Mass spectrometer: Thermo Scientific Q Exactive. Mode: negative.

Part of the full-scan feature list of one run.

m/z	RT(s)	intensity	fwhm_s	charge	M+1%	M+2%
878.961	1028	2.7e5	1	-	-	-
681.459	1028	2.4e5	3	-	-	-
201.020	1028	2.3e5	9	-	-	-
697.958	1028	2.1e5	4	-	-	-
529.986	1028	1.8e5	2	-	-	-
411.992	1029	1.1e6	43	-	-	-
141.967	1029	4.7e5	5	-	-	-
386.735	1029	3.3e5	4	-	-	-
459.095	1029	2.4e5	10	-	-	-
109.041	1029	2.4e5	2	-	-	-
304.940	1029	2.0e5	2	-	-	-
142.326	1029	1.9e5	3	-	-	-
140.889	1029	6.6e5	6	-	-	-
99.038	1029	3.0e5	8	-	-	-
762.962	1030	1.5e6	29	-	-	-
576.998	1030	5.2e5	7	-	-	-
142.322	1030	2.6e5	2	-	-	-
139.729	1030	2.6e5	3	-	-	-
509.988	1030	2.5e5	4	-	-	-
82.003	1030	7.2e5	4	-	-	-
223.146	1030	7.0e5	4	-	-	-
305.225	1030	6.2e5	3	-	-	-
513.488	1030	4.2e5	8	-	-	-
665.483	1030	3.2e5	2	-	-	-
387.313	1030	3.0e5	5	-	-	-
226.028	1030	2.8e5	6	-	-	-
647.972	1030	5.2e5	3	-	-	-
721.959	1030	5.1e5	5	-	-	-
524.967	1030	4.3e5	6	-	-	-
639.956	1030	4.2e5	4	-	-	-
389.006	1030	4.2e5	9	-	-	-
377.092	1030	3.5e5	2	-	-	-
886.465	1030	2.7e5	3	-	-	-
345.221	1030	2.7e5	14	-	-	-
643.979	1030	2.5e5	3	-	-	-
493.995	1031	1.3e6	44	-	-	-
658.976	1031	1.1e6	31	-	-	-
587.475	1031	6.0e5	6	-	-	-
534.981	1031	4.5e5	6	-	-	-
904.984	1031	4.4e5	9	-	-	-
781.003	1031	4.0e5	2	-	-	-
802.953	1031	3.6e5	5	-	-	-
142.074	1031	7.4e5	3	-	-	-
451.988	1031	5.3e5	2	-	-	-
554.991	1031	4.4e5	9	-	-	-
595.491	1031	3.9e5	7	-	-	-
592.977	1031	3.5e5	1	-	-	-
304.823	1031	6.1e5	3	-	-	-
471.985	1031	4.3e5	3	-	-	-
768.521	1032	5.0e5	2	-	-	-
728.021	1032	3.4e5	1	-	-	-
676.994	1032	3.4e5	6	-	-	-
820.964	1032	3.0e5	2	-	-	-
488.985	1032	3.0e5	4	-	-	-
837.982	1032	2.7e5	3	-	-	-
636.493	1032	2.7e5	2	-	-	-
142.085	1032	2.3e5	10	-	-	-
364.978	1032	2.2e5	5	-	-	-
751.977	1032	4.8e5	3	-	-	-
710.971	1032	4.3e5	2	-	-	-
468.712	1032	4.2e5	8	-	-	-
580.996	1032	3.0e5	2	-	-	-
681.459	1032	2.9e5	2	-	-	-
307.003	1032	2.6e5	4	-	-	-
767.982	1032	2.4e5	2	-	-	-
696.989	1032	1.4e6	34	-	-	-
553.989	1032	1.4e6	26	-	-	-
545.972	1032	1.1e6	20	-	-	-
803.962	1032	6.1e5	8	-	-	-
305.228	1032	6.0e5	2	-	-	-
521.970	1032	3.7e5	4	-	-	-
686.477	1032	3.6e5	2	-	-	-
551.976	1032	3.3e5	2	-	-	-
845.963	1032	3.2e5	5	-	-	-
534.493	1032	1.2e6	23	-	-	-
554.490	1032	4.3e5	3	-	-	-
203.033	1032	3.0e5	2	-	-	-
563.473	1032	2.9e5	3	-	-	-
139.731	1032	2.9e5	2	-	-	-
500.978	1032	2.8e5	3	-	-	-
529.987	1032	2.6e5	2	-	-	-
632.952	1033	6.7e5	30	-	-	-
833.981	1033	2.7e5	5	-	-	-
747.487	1033	2.6e5	2	-	-	-
373.011	1033	9.1e5	51	-	-	-
362.982	1033	8.1e5	17	-	-	-
120.035	1033	4.0e5	4	-	-	-
386.732	1033	3.4e5	4	-	-	-
505.473	1033	3.1e5	3	-	-	-
697.956	1033	2.9e5	2	-	-	-
171.028	1033	2.8e5	3	-	-	-
142.320	1033	2.3e5	2	-	-	-
706.987	1033	1.8e5	3	-	-	-
118.970	1033	1.2e6	34	-	-	-
386.789	1033	9.9e5	9	-	-	-
209.004	1033	9.5e5	54	-	-	-
222.895	1033	7.9e5	5	-	-	-
304.821	1033	7.0e5	2	-	-	-
82.003	1033	6.1e5	2	-	-	-
606.970	1033	5.8e5	2	-	-	-
